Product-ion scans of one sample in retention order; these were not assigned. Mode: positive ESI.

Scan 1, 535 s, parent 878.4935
213.126 100%
434.200 84%
435.202 71%
781.379 71%
152.062 65%
405.075 62%
617.355 61%
214.132 56%
249.081 56%
645.344 50%
189.089 50%
406.213 49%
475.161 47%
436.244 46%
643.342 46%
540.270 44%
209.089 44%
489.176 43%
244.123 42%
532.254 41%
109.029 41%
661.334 41%

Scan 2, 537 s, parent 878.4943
645.339 100%
213.127 83%
227.071 67%
646.342 63%
781.366 61%
435.201 55%
781.410 52%
227.097 51%
638.330 48%
258.144 46%
515.292 45%
440.226 44%
506.260 43%
226.151 40%
440.185 40%
458.248 40%
876.399 40%
303.150 40%
436.215 40%
735.382 39%
213.008 37%
177.105 37%

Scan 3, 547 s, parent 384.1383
252.074 100%
162.078 22%
192.051 17%
211.142 17%
234.064 14%
136.064 8%
206.067 8%
188.056 7%
132.100 7%
253.075 5%
208.094 5%
195.072 4%
163.081 4%
216.054 3%
148.062 3%
174.058 3%
218.053 3%
211.101 3%
180.075 3%
274.085 3%
269.114 3%
206.100 3%

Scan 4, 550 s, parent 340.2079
181.097 100%
197.129 61%
116.070 53%
209.089 28%
229.160 23%
317.104 19%
211.139 19%
129.064 17%
271.111 14%
152.056 13%
198.145 12%
216.094 11%
270.100 11%
245.098 11%
208.152 11%
208.060 11%
179.045 10%
278.109 10%
165.104 10%
254.131 9%
126.056 9%
140.110 9%

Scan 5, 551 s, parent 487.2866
245.129 100%
197.131 33%
243.133 17%
246.126 10%
132.099 9%
217.135 9%
198.138 6%
279.130 5%
154.069 5%
378.130 5%
120.076 4%
225.123 4%
244.136 4%
129.066 4%
229.152 3%
116.067 3%
209.091 2%
243.079 2%
121.076 2%
181.095 2%
131.044 2%
126.097 2%

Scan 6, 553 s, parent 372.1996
197.129 100%
167.084 44%
132.102 33%
195.076 24%
243.135 17%
102.057 17%
130.051 17%
148.061 16%
129.066 13%
213.084 13%
211.148 12%
225.161 7%
250.047 7%
263.112 6%
214.101 6%
354.162 6%
196.087 6%
229.106 6%
241.157 5%
113.076 5%
198.129 5%
127.046 5%

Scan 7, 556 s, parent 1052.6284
947.519 100%
703.332 74%
721.353 70%
948.523 67%
562.223 52%
834.417 47%
816.420 44%
817.421 37%
835.430 35%
722.361 32%
798.419 30%
685.336 29%
415.161 28%
473.331 26%
580.225 25%
620.412 24%
515.345 23%
534.244 23%
289.123 22%
704.362 21%
376.221 21%
693.354 21%

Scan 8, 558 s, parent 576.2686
302.133 100%
213.089 76%
301.072 24%
249.051 23%
185.090 23%
136.075 18%
205.083 16%
248.114 14%
247.106 14%
227.065 13%
303.138 12%
284.124 12%
116.069 10%
245.134 10%
187.076 9%
321.141 9%
198.119 8%
268.057 8%
182.074 8%
158.062 8%
347.023 7%
293.072 7%

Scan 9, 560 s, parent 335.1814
142.085 100%
152.069 36%
192.105 35%
120.080 21%
162.092 21%
206.082 19%
169.061 16%
317.141 15%
208.093 15%
238.105 14%
143.084 14%
112.052 13%
305.165 13%
146.095 13%
164.102 13%
305.142 12%
175.082 12%
175.066 11%
178.086 11%
112.076 10%
153.046 9%
236.053 9%

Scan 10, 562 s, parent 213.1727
140.143 100%
168.140 16%
185.170 13%
114.091 12%
113.035 10%
211.142 7%
186.099 7%
153.060 6%
141.151 5%
141.071 5%
126.093 5%
168.084 5%
167.070 5%
115.095 5%
114.971 4%
100.077 4%
95.040 4%
155.158 4%
137.100 4%
136.085 4%
112.077 4%
101.868 4%

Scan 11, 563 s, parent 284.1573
130.065 100%
170.060 26%
257.090 17%
131.069 13%
224.081 12%
153.108 11%
151.085 11%
125.074 11%
120.081 9%
192.075 8%
176.110 8%
264.234 8%
171.057 8%
250.072 7%
184.118 7%
128.057 7%
167.092 7%
193.057 7%
198.101 7%
113.031 7%
152.092 7%
163.113 6%

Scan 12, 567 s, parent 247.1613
120.079 100%
174.129 79%
100.073 24%
175.131 16%
132.079 15%
103.055 13%
121.086 13%
105.070 11%
113.033 10%
219.147 9%
157.095 9%
114.044 8%
163.100 8%
145.104 7%
125.070 6%
154.074 6%
219.042 6%
128.899 6%
227.028 6%
169.076 6%
130.067 6%
191.029 5%

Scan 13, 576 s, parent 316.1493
188.071 100%
146.059 24%
159.090 18%
130.066 16%
225.103 16%
170.061 13%
270.125 12%
189.076 11%
132.082 8%
205.099 6%
125.069 6%
144.079 5%
169.073 4%
187.086 4%
271.123 3%
252.111 3%
280.109 3%
142.066 3%
160.092 3%
118.062 3%
298.123 3%
253.096 2%

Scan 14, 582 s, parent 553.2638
166.086 100%
231.112 85%
120.080 64%
277.119 63%
167.089 15%
278.125 12%
232.115 7%
259.107 6%
121.083 4%
198.059 3%
279.127 3%
107.049 3%
260.109 3%
227.067 2%
281.159 2%
508.226 2%
150.068 2%
211.103 2%
186.094 2%
269.162 2%
494.226 2%
203.112 2%

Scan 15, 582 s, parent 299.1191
212.102 100%
211.095 27%
165.090 24%
166.095 14%
154.122 12%
282.069 11%
167.101 9%
213.112 9%
294.114 8%
129.081 7%
210.006 7%
245.070 7%
214.083 6%
191.121 5%
172.099 5%
297.095 5%
233.059 5%
271.108 5%
136.091 5%
175.087 5%
221.033 5%
254.117 5%

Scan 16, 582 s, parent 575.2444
299.097 100%
300.123 27%
212.096 12%
283.133 11%
166.087 9%
115.085 9%
277.107 9%
152.030 8%
249.124 8%
259.142 8%
296.157 8%
301.111 8%
255.120 8%
229.148 8%
264.112 8%
244.114 7%
152.054 7%
302.147 7%
313.268 7%
270.186 7%
113.070 7%
291.130 7%

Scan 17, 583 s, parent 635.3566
550.264 100%
451.192 66%
551.264 31%
452.204 27%
552.273 17%
504.251 17%
549.277 17%
225.127 13%
110.070 12%
532.249 12%
433.194 11%
346.144 11%
505.275 11%
469.293 11%
360.131 11%
313.106 10%
361.150 10%
232.166 10%
508.259 10%
427.185 9%
364.156 9%
265.110 9%

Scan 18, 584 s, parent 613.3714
284.140 100%
256.145 36%
225.117 36%
486.264 17%
383.207 17%
384.208 11%
285.143 10%
286.149 10%
257.146 9%
187.069 8%
258.157 7%
422.254 7%
159.095 7%
411.210 6%
169.133 6%
372.200 6%
213.094 6%
237.030 5%
338.094 5%
455.185 5%
140.075 5%
389.215 5%

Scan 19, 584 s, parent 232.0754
186.055 100%
188.073 86%
144.080 46%
143.073 33%
216.063 32%
160.073 31%
142.066 29%
229.102 23%
151.075 23%
212.169 23%
176.026 21%
123.076 20%
219.048 20%
214.927 20%
158.064 18%
187.081 18%
197.130 18%
105.089 17%
117.061 17%
165.096 17%
95.085 16%
135.856 15%

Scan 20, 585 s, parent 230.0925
212.039 100%
158.028 26%
188.069 23%
108.043 17%
184.079 11%
204.059 10%
184.042 10%
213.043 10%
186.052 9%
171.061 8%
132.016 8%
109.049 6%
214.039 6%
113.967 6%
196.005 6%
106.062 6%
125.074 6%
130.064 6%
159.107 5%
162.096 5%
175.054 5%
120.076 5%

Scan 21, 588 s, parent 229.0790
212.038 100%
158.028 34%
213.044 18%
186.060 13%
108.050 9%
96.049 9%
147.116 8%
214.037 6%
99.066 6%
131.016 5%
161.043 5%
139.039 5%
148.088 5%
112.022 5%
142.049 4%
187.032 4%
124.066 4%
109.048 4%
95.084 4%
113.023 4%
158.107 4%
217.852 4%

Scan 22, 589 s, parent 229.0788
212.041 100%
158.026 31%
213.043 29%
138.037 14%
184.074 11%
186.064 9%
134.087 8%
214.028 8%
110.987 8%
109.068 7%
126.091 7%
185.098 7%
125.066 7%
106.069 7%
146.063 6%
156.010 6%
181.015 6%
95.048 6%
168.075 6%
157.085 6%
195.056 6%
121.065 6%

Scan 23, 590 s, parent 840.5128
581.311 100%
496.258 98%
369.193 88%
454.247 73%
751.410 63%
652.345 52%
284.140 45%
582.312 43%
411.204 40%
225.124 35%
497.263 35%
370.197 30%
525.284 21%
383.206 18%
455.249 17%
624.350 17%
653.356 16%
752.416 15%
440.232 15%
256.144 13%
583.316 13%
510.267 12%

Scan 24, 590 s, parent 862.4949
370.193 100%
152.056 63%
344.186 51%
567.135 46%
510.287 40%
377.167 40%
583.349 40%
286.145 39%
213.122 38%
155.076 37%
576.204 37%
539.182 37%
584.278 37%
243.029 37%
745.390 37%
744.656 36%
752.423 34%
283.126 33%
441.220 33%
555.238 33%
485.161 33%
251.089 32%

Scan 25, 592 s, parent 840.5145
383.208 100%
284.139 94%
510.272 88%
595.324 74%
411.205 69%
581.308 60%
468.258 58%
369.189 48%
225.125 47%
496.258 42%
539.298 40%
666.354 37%
596.326 35%
384.215 34%
256.143 27%
454.246 24%
497.265 24%
652.353 24%
469.267 22%
751.413 20%
511.274 20%
752.398 18%

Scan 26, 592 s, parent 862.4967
481.235 100%
408.074 92%
239.119 69%
449.141 65%
450.115 62%
225.125 61%
529.196 58%
541.259 56%
656.332 55%
475.196 54%
386.025 51%
186.081 50%
614.206 50%
145.059 49%
272.168 48%
481.950 47%
143.070 46%
511.270 46%
572.255 46%
596.343 44%
437.024 43%
656.174 43%

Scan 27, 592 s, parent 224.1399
207.029 100%
209.012 95%
135.054 87%
135.094 46%
191.011 41%
211.010 36%
222.084 35%
208.036 35%
215.109 35%
185.164 32%
196.975 32%
133.016 30%
167.071 28%
162.053 26%
109.069 26%
164.070 26%
206.063 26%
118.997 24%
152.073 24%
163.130 24%
133.084 24%
119.081 23%

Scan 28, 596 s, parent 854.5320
383.206 100%
595.323 98%
510.269 98%
468.258 69%
284.139 63%
411.200 61%
666.357 60%
765.425 60%
225.123 46%
596.325 35%
496.254 29%
511.270 26%
581.301 25%
667.362 25%
369.191 25%
539.298 24%
454.245 24%
384.208 23%
766.429 22%
469.264 20%
256.144 16%
285.142 13%

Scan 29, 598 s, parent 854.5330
383.208 100%
510.271 87%
595.322 76%
284.139 65%
468.261 53%
225.122 48%
411.200 44%
765.430 40%
666.362 39%
511.271 29%
596.327 27%
384.211 25%
539.297 23%
256.143 22%
469.265 18%
766.431 14%
454.242 12%
667.363 12%
369.192 9%
638.369 9%
412.204 9%
226.124 9%

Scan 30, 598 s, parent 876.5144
596.323 100%
759.406 80%
209.124 71%
384.204 70%
667.355 64%
749.397 64%
173.095 63%
412.214 60%
595.309 58%
469.266 54%
470.255 54%
284.134 53%
660.357 50%
766.421 49%
511.279 49%
369.208 48%
488.070 48%

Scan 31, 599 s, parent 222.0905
204.067 100%
176.071 65%
131.071 61%
205.070 47%
117.056 44%
209.011 41%
207.031 34%
191.006 31%
130.064 24%
161.045 22%
158.053 22%
119.083 20%
177.076 18%
118.041 17%
120.075 16%
111.053 16%
203.828 13%
208.030 13%
177.136 13%
222.092 11%
163.089 11%
131.124 10%

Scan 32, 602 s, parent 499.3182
343.164 100%
256.098 72%
497.274 64%
314.096 55%
147.090 54%
141.074 52%
162.089 49%
212.103 45%
313.176 44%
175.070 39%
188.080 39%
198.111 39%
415.181 31%
166.082 30%
306.122 30%
142.053 29%
222.015 29%
146.069 29%
222.095 29%
387.192 29%
210.110 28%
227.061 28%

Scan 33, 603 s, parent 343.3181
240.231 100%
241.236 11%
151.085 11%
225.107 10%
136.059 8%
225.153 7%
341.210 7%
328.004 6%
163.087 6%
162.054 6%
235.180 6%
122.103 6%
109.100 6%
212.084 6%
202.085 6%
165.070 6%
200.086 5%
341.087 5%
155.121 5%
183.169 5%
119.050 5%
166.135 5%

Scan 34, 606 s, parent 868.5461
510.269 100%
383.208 93%
595.321 89%
468.262 66%
680.377 43%
411.204 43%
284.139 42%
779.442 40%
596.321 36%
511.273 32%
225.124 27%
469.261 24%
553.313 21%
384.210 19%
681.380 14%
412.203 12%
780.443 12%
256.143 12%
285.144 10%
652.384 9%
554.318 8%
781.453 7%

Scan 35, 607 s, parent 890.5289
344.181 100%
469.257 92%
681.387 74%
774.420 67%
674.352 63%
505.248 57%
358.010 55%
511.275 55%
568.167 52%
229.155 51%
764.427 49%
672.234 49%
780.442 48%
385.200 47%
153.040 47%
423.125 47%
199.095 46%
418.125 46%
454.744 46%
477.556 46%
235.139 45%
356.212 44%

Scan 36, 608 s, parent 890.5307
736.254 100%
397.173 98%
492.085 96%
597.204 91%
452.186 88%
265.183 82%
888.435 82%
509.190 81%
467.133 78%
304.097 78%
577.258 76%
314.146 75%
476.187 75%
785.057 75%
433.114 74%
197.127 73%
378.087 73%
505.136 73%
812.191 73%
875.814 72%
506.226 72%
239.084 71%

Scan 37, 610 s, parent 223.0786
207.034 100%
191.010 86%
209.011 78%
136.078 39%
131.075 37%
105.070 36%
109.062 31%
152.067 29%
147.011 27%
165.022 27%
181.121 27%
209.100 25%
204.072 24%
153.013 22%
132.077 22%
148.073 22%
207.200 21%
135.055 21%
210.021 21%
167.150 20%
214.988 19%

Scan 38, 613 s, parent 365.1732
347.140 100%
314.105 22%
329.131 20%
152.058 20%
348.142 15%
277.094 13%
276.088 12%
258.082 7%
330.130 6%
247.085 6%
311.117 4%
349.149 4%
275.083 4%
296.096 3%
123.082 3%
287.076 2%
278.091 2%
117.070 2%
139.048 2%
163.048 2%
210.069 2%
221.134 2%

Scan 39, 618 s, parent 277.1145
259.086 100%
260.088 18%
231.090 12%
204.084 5%
229.081 4%
184.079 2%
232.109 2%
204.894 2%
216.082 2%
127.056 2%
238.085 2%
203.088 2%
244.066 2%
217.083 2%
242.154 2%
257.074 2%
161.106 2%
193.094 2%
259.132 2%
221.044 1%
107.086 1%
149.124 1%

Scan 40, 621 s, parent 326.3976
310.310 100%
186.221 78%
168.138 65%
126.129 58%
121.098 33%
136.084 29%
264.105 27%
198.118 26%
311.297 26%
285.211 25%
100.074 24%
302.166 24%
213.130 24%
174.027 23%
207.108 23%
258.043 23%
122.010 22%
190.088 22%
123.078 22%
249.090 21%
235.196 21%
244.156 21%

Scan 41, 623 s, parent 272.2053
195.138 100%
151.150 31%
111.080 13%
167.145 13%
193.160 13%
149.136 13%
109.099 12%
125.094 10%
139.073 9%
156.099 9%
191.139 9%
196.145 9%
177.117 9%
137.095 8%
153.090 8%
148.086 8%
199.096 8%
211.103 7%
123.085 7%
140.036 6%
150.137 6%
173.134 6%

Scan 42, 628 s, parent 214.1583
168.137 100%
126.130 45%
100.076 34%
150.127 26%
151.130 19%
96.081 18%
109.102 17%
172.133 16%
110.094 9%
113.079 9%
150.148 9%
116.074 7%
172.094 7%
97.084 6%
142.097 5%
202.081 5%
124.112 5%
134.082 5%
152.110 5%
111.066 5%
123.124 5%
170.094 5%

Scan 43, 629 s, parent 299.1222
253.099 100%
158.062 65%
225.102 35%
235.087 29%
95.086 12%
123.116 12%
223.145 12%
197.073 12%
211.088 12%
96.048 10%
207.148 9%
111.047 9%
170.087 9%
265.014 9%
269.082 9%
159.066 9%
249.006 9%
183.024 9%
297.127 8%
126.068 8%
125.052 8%
207.074 8%

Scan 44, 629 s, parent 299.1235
253.097 100%
158.065 20%
254.099 14%
109.101 13%
122.060 12%
225.104 12%
138.088 10%
197.073 10%
283.026 9%
211.082 9%
153.069 9%
180.083 9%
168.100 8%
212.113 8%
167.037 7%
253.217 7%
123.116 7%
181.048 7%
97.099 7%
135.115 7%
235.086 7%
236.065 7%

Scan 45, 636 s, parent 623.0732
540.006 100%
477.989 34%
558.020 34%
393.969 23%
475.991 22%
455.986 18%
415.975 14%
413.974 12%
541.003 10%
457.983 10%
351.961 10%
331.951 8%
395.968 6%
289.946 6%
373.960 5%

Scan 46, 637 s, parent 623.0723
540.006 100%
477.988 40%
558.016 36%
393.971 21%
455.986 21%
475.994 19%
413.979 19%
415.974 17%
331.954 14%
351.960 13%
541.004 12%
289.943 10%
353.954 8%
478.984 7%
457.976 6%
373.967 6%
329.960 6%
287.947 5%
269.937 5%
290.925 5%
291.937 5%
352.947 5%

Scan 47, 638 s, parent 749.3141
437.192 100%
659.277 69%
438.197 46%
329.153 23%
439.204 21%
304.119 18%
375.127 18%
430.177 18%
116.090 16%
399.184 16%
299.071 16%
575.291 16%
614.270 16%
493.192 16%
203.079 16%
569.284 15%
334.072 15%
584.330 15%
257.126 15%
348.952 14%
302.122 14%
476.005 14%

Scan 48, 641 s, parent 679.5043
335.205 100%
333.198 89%
536.464 79%
355.100 77%
179.111 76%
291.162 73%
188.036 72%
582.240 72%
535.482 70%
183.093 69%
381.150 68%
269.118 64%
270.121 64%
321.238 63%
536.493 62%
269.298 62%
184.983 61%
250.106 61%
540.119 58%
286.145 56%
335.059 56%
277.203 55%

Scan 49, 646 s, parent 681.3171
679.464 100%
591.286 94%
335.228 47%
351.215 33%
592.280 32%
607.329 32%
679.331 28%
678.431 28%
545.273 26%
337.236 26%
193.091 25%
339.105 25%
635.256 25%
269.147 24%
589.291 24%
589.248 22%
207.046 22%
581.148 21%
195.103 21%
371.200 21%
174.083 20%
335.178 20%

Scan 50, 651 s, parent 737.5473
361.194 100%
346.074 95%
351.978 94%
116.084 90%
351.175 85%
389.251 82%
696.011 82%
560.253 81%
160.098 79%
323.090 78%
419.110 78%
188.032 76%
261.100 76%
347.235 76%
506.235 76%
237.142 75%
400.173 74%
493.065 74%
496.184 74%
331.131 74%
332.011 72%
373.135 71%

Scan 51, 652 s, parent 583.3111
115.074 100%
537.274 98%
285.072 71%
147.099 65%
581.346 65%
132.990 63%
558.005 56%
245.084 52%
216.083 50%
537.679 47%
164.070 47%
260.115 46%
187.105 44%
345.175 43%
159.007 42%
168.141 42%
184.033 41%
227.106 41%
266.048 41%
217.151 40%
341.167 40%
388.170 40%

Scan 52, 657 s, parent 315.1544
158.059 100%
170.080 45%
130.065 42%
160.077 39%
146.061 39%
132.044 29%
269.132 26%
251.118 24%
138.090 21%
124.075 20%
173.077 16%
138.058 15%
186.058 12%
255.110 12%
171.082 11%
106.065 11%
175.088 11%
253.124 10%
279.232 10%
273.126 10%
168.089 9%
208.110 9%

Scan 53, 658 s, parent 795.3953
705.351 100%
439.178 65%
315.131 52%
706.368 48%
197.050 47%
276.054 46%
378.328 45%
445.021 44%
388.183 44%
255.117 43%
368.093 43%
703.322 43%
184.057 42%
217.915 42%
437.112 42%
749.352 42%
548.183 40%
793.420 39%
214.983 37%
297.090 37%
368.976 37%
262.029 36%

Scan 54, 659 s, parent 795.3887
706.348 100%
705.350 100%
111.080 56%
749.341 53%
112.085 52%
728.369 47%
461.273 47%
659.339 47%
484.234 46%
184.109 45%
144.079 45%
170.026 45%
321.144 45%
332.099 45%
704.325 45%
441.204 44%
462.161 43%
487.224 42%
267.117 41%
137.091 40%
149.094 40%
298.147 40%

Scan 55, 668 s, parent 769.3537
767.267 100%
666.247 70%
189.091 63%
255.029 60%
237.107 58%
254.006 57%
439.142 57%
275.086 55%
319.260 55%
439.232 53%
690.762 53%
171.109 52%
378.158 52%
450.157 51%
458.291 51%
272.167 50%
419.236 50%
518.054 50%
527.215 50%
173.020 49%
184.980 49%
455.150 49%

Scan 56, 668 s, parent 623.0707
540.007 100%
477.988 44%
558.016 38%
475.995 27%
393.973 24%
455.986 23%
415.973 15%
413.977 15%
351.962 11%
331.953 11%
457.989 10%
541.011 9%
287.947 7%
395.973 7%
373.964 6%
353.955 6%
289.943 6%
269.939 5%
125.991 5%
290.929 5%
352.950 5%
414.970 5%

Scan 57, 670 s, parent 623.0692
540.008 100%
477.988 54%
558.017 39%
393.970 29%
475.995 27%
455.986 25%
413.973 18%
351.960 14%
415.971 13%
331.956 13%
541.010 12%
457.983 9%
559.017 8%
329.960 7%
395.970 7%
287.946 6%
309.950 6%
478.987 6%
289.945 6%
353.958 5%
269.938 5%
333.949 5%

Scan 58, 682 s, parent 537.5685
282.278 100%
283.287 21%
299.303 15%
461.275 8%
281.304 7%
284.271 6%
281.280 6%
491.225 6%
406.206 6%
258.956 6%
485.305 5%
136.077 5%
260.073 5%
299.065 5%
328.232 5%
285.049 5%
352.212 5%
283.030 5%
339.173 5%
135.136 5%
242.036 5%
293.100 5%

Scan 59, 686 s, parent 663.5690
137.069 100%
405.306 53%
549.455 40%
138.073 19%
521.466 18%
406.301 15%
387.299 14%
127.081 12%
253.981 11%
617.284 11%
550.475 11%
155.089 10%
202.052 10%
351.168 10%
295.260 9%
394.086 9%
181.086 9%
212.056 9%
139.035 9%
316.143 9%
321.238 9%
359.139 9%

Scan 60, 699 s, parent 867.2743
554.008 100%
147.100 17%
555.011 16%
103.076 12%
598.025 7%
135.038 7%
207.065 7%
865.604 6%
402.161 5%
494.206 5%
351.249 4%
493.284 4%
549.454 4%
387.401 4%
865.328 4%
556.005 4%
315.039 4%
303.118 4%
438.226 4%
221.079 3%
223.066 3%
229.102 3%

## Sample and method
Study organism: Colostethus panamansis
Acquired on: maXis
Run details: extract: ethyl acetate; setting: ventral skin; medium: R2A broth
Data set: 3D molecular cartography of the Panamanian rocket frog Colostethus panamansis (Dendrobatidae)
Tags: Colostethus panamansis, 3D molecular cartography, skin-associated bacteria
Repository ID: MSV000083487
